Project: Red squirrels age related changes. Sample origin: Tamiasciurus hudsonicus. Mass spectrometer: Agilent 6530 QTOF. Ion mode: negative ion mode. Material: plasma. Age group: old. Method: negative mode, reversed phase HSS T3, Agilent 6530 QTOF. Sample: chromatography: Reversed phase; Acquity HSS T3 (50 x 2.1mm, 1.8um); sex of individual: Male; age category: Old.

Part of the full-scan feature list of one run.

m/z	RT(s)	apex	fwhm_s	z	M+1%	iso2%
347.186	875	2.3e3	6	-	-	-
134.866	876	1.8e3	39	-	-	-
527.251	877	2.4e3	5	1	32	-
213.112	878	1.4e3	4	-	-	-
539.250	879	2.1e3	7	1	31	-
321.077	879	2.0e3	8	-	-	-
887.240	881	1.6e3	5	1	65	26
527.251	886	1.7e3	7	1	39	-
265.852	886	1.7e3	52	-	-	-
289.070	889	2.8e3	6	1	20	-
349.203	889	1.6e3	5	-	-	-
511.255	891	8.4e3	5	1	30	-
289.139	891	1.7e3	5	-	-	-
653.354	893	2.4e3	5	1	38	-
233.093	894	1.8e3	12	-	-	-
514.283	894	4.3e3	9	1	36	14
288.619	895	1.9e3	26	-	-	-
242.944	896	1.6e3	14	-	-	-
413.167	897	4.0e3	37	1	25	-
255.160	897	3.3e3	7	1	17	-
462.229	899	4.1e3	5	1	33	12
171.102	899	2.3e3	7	-	-	-
248.961	899	1.6e3	76	-	-	-
511.256	901	5.9e3	6	1	23	-
429.196	902	1.9e3	14	1	30	-
183.102	903	2.5e3	8	1	19	-
383.115	903	2.0e3	4	1	28	-
425.179	903	1.5e3	6	1	30	-
281.142	904	1.9e3	12	-	-	-
237.110	905	1.5e3	5	-	-	-
513.271	908	7.6e3	6	1	31	10
351.218	911	2.9e3	5	1	21	-
462.229	911	2.1e3	5	1	31	-
345.171	912	6.3e3	5	1	16	-
229.144	912	5.3e3	6	1	17	-
359.187	913	3.4e3	6	1	26	-
546.300	913	2.4e3	5	1	32	18
251.098	913	2.9e3	14	-	-	-
415.195	913	1.6e3	6	-	-	-
193.099	913	1.5e3	6	-	-	-
221.118	916	6.0e3	6	1	20	-
187.134	916	3.0e3	5	-	-	-
289.110	916	1.8e3	3	1	24	-
193.091	918	2.5e3	5	-	-	-
291.160	919	3.6e3	5	1	22	-
360.236	919	1.5e3	7	-	-	-
329.161	921	3.3e3	5	1	22	-
242.945	923	1.8e3	66	-	-	-
512.265	925	5.8e3	9	-	-	-
409.222	926	4.4e3	5	1	27	-
399.194	926	3.5e3	5	1	22	37
199.133	927	2.3e3	7	1	19	-
349.201	928	1.6e3	6	-	-	-
217.865	929	1.4e3	58	-	-	-
578.240	929	2.0e3	7	1	50	-
347.200	929	1.5e3	9	-	-	-
407.176	930	2.3e3	10	1	20	-
259.814	930	1.5e3	6	-	-	-
269.140	931	3.2e3	5	1	19	-
329.143	931	1.9e3	4	-	-	-
251.093	932	2.3e3	11	-	-	-
381.185	937	5.0e3	5	1	21	34
185.118	937	2.8e3	6	-	-	-
173.118	937	5.5e3	6	1	14	-
134.865	937	1.9e3	72	-	-	-
201.149	938	2.2e3	5	-	-	-
359.186	938	2.0e3	10	1	31	-
523.254	940	1.5e3	6	-	-	-
547.241	940	2.2e3	6	1	31	-
513.271	942	5.6e3	5	-	-	-
227.128	942	8.4e3	5	1	14	-
784.142	943	2.7e3	4	1	46	22
445.209	944	1.7e3	5	-	-	-
441.177	946	2.2e3	5	1	20	-
375.229	946	2.2e3	5	1	29	-
358.155	946	1.6e3	11	-	-	-
335.223	948	2.2e3	4	1	30	-
511.255	948	4.3e3	6	-	-	-
411.238	950	3.0e3	5	1	26	-
291.067	950	2.1e3	9	1	29	-
401.209	950	1.9e3	5	-	-	-
221.843	952	1.6e3	96	-	-	-
269.839	953	1.6e3	113	-	-	-
784.141	953	2.6e3	5	1	57	29
512.268	954	5.5e3	8	-	-	-
369.228	955	1.9e3	5	1	24	-
209.155	956	1.4e3	4	-	-	-
308.065	959	3.6e3	23	-	-	-
687.289	959	1.9e3	10	-	-	-
495.259	960	3.4e3	5	1	29	-
511.255	962	2.7e3	5	-	-	-
331.155	962	4.1e3	5	1	32	-
243.076	963	2.0e3	5	-	-	-
497.276	964	5.9e3	5	1	32	11
209.834	965	1.8e3	155	-	-	-
512.268	970	9.7e3	7	-	-	-
511.255	971	7.5e3	5	-	-	-
427.196	973	2.1e3	9	1	33	26
187.134	974	3.1e3	6	1	11	-
125.873	975	1.5e3	57	-	-	-
308.065	976	1.6e3	7	-	-	-
345.227	977	5.3e3	5	-	-	-
205.839	977	5.3e3	254	-	-	-
294.184	977	1.6e3	6	1	27	40
409.219	978	1.6e3	6	-	-	-
272.186	978	1.8e3	6	-	-	-
242.948	978	1.7e3	11	-	-	-
358.155	979	1.8e3	37	-	-	-
174.956	980	7.3e3	583	-	-	-
491.301	981	5.4e3	4	1	36	-
331.191	981	1.8e3	7	-	-	-
775.679	984	3.7e3	5	1	20	-
662.147	984	3.1e3	8	1	49	-
134.891	985	1.5e3	11	-	-	-
207.836	987	4.5e3	254	-	-	-
102.956	987	2.3e3	333	-	-	-
180.973	988	2.6e3	284	-	-	-
379.213	988	1.9e3	5	1	25	-
493.244	989	1.9e3	5	1	34	-
528.289	989	1.7e3	5	1	47	-
427.182	990	2.5e3	13	-	-	-
267.114	990	2.7e3	5	1	21	-
255.124	992	1.5e3	4	-	-	-
144.924	992	1.8e3	54	-	-	-
476.244	993	1.9e3	5	1	28	-
275.165	994	9.3e3	4	1	15	-
276.168	994	1.9e3	5	-	-	-
242.945	994	1.7e3	15	-	-	-
514.284	995	9.1e3	7	1	34	-
530.279	995	6.7e3	9	1	37	16
427.191	997	2.1e3	6	-	-	-
269.839	1000	1.9e3	44	-	-	-
242.947	1001	1.9e3	15	-	-	-
370.231	1001	1.8e3	26	-	-	-
511.256	1001	2.2e3	5	1	40	-
134.864	1001	2.0e3	108	-	-	-
299.187	1002	6.2e3	5	1	19	-
211.134	1003	2.1e3	5	1	14	-
229.144	1003	4.9e3	5	1	14	-
267.114	1004	3.6e3	5	1	25	-
239.128	1005	1.0e4	5	1	14	-
240.131	1005	1.7e3	5	-	-	-
369.228	1005	7.2e3	26	-	-	-
242.946	1005	1.8e3	43	-	-	-
269.838	1007	1.4e3	5	-	-	-
405.209	1008	2.0e3	6	-	-	-
637.359	1009	4.3e3	4	1	34	12
345.227	1009	3.2e3	5	-	-	-
233.862	1010	1.6e3	60	-	-	-
269.841	1011	1.5e3	3	-	-	-
255.160	1012	4.2e3	5	1	18	-
263.129	1013	3.6e3	5	1	19	-
269.838	1014	1.6e3	20	-	-	-
514.283	1015	1.7e3	9	1	35	-
304.155	1016	2.2e3	5	-	-	-
378.287	1016	1.4e3	6	1	33	-
378.284	1016	1.8e3	5	1	27	-
365.211	1017	3.6e3	5	-	-	-
387.192	1017	1.6e3	6	1	26	34
367.207	1017	1.5e3	5	-	-	-
397.221	1017	3.3e3	5	1	21	-
333.207	1018	1.6e3	10	1	26	-
411.164	1020	1.8e3	5	-	-	-
530.279	1021	3.8e3	9	1	36	-
511.258	1021	1.5e3	5	-	-	-
498.290	1023	3.9e3	8	-	-	-
335.222	1023	3.2e3	5	1	26	-
397.213	1023	1.7e3	4	-	-	-
221.946	1024	2.6e3	234	-	-	-
327.217	1025	3.6e3	10	1	22	-
285.207	1027	5.9e3	4	1	18	-
239.129	1027	3.9e3	5	1	13	-
219.139	1027	2.8e3	5	-	-	-
500.230	1028	3.0e3	5	1	35	-
201.149	1028	1.8e3	5	-	-	-
345.208	1030	3.3e3	6	1	22	-
401.196	1030	3.1e3	6	-	-	-
625.358	1031	1.5e3	6	1	50	-
331.240	1032	2.3e3	7	-	-	-
295.110	1032	2.3e3	5	-	-	-
397.220	1032	2.2e3	9	1	30	-
215.165	1034	3.7e3	5	1	18	-
274.184	1034	1.6e3	6	-	-	-
269.840	1034	1.5e3	6	-	-	-
219.847	1035	1.9e3	57	-	-	-
273.150	1035	1.9e3	5	-	-	-
580.256	1037	2.7e3	9	-	-	-
319.176	1037	2.2e3	5	-	-	-
389.088	1039	3.1e3	13	-	-	-
515.270	1039	2.0e3	3	-	-	-
327.217	1040	2.5e3	9	1	29	-
215.869	1041	2.2e3	83	-	-	-
347.187	1041	1.9e3	6	1	28	-
255.080	1041	1.8e3	7	-	-	-
255.078	1041	1.6e3	5	-	-	-
353.230	1042	1.9e3	5	-	-	-
494.258	1044	2.3e3	9	-	-	-
397.221	1044	1.7e3	9	-	-	-
365.210	1044	1.6e3	4	-	-	-
359.173	1045	2.0e3	18	-	-	-
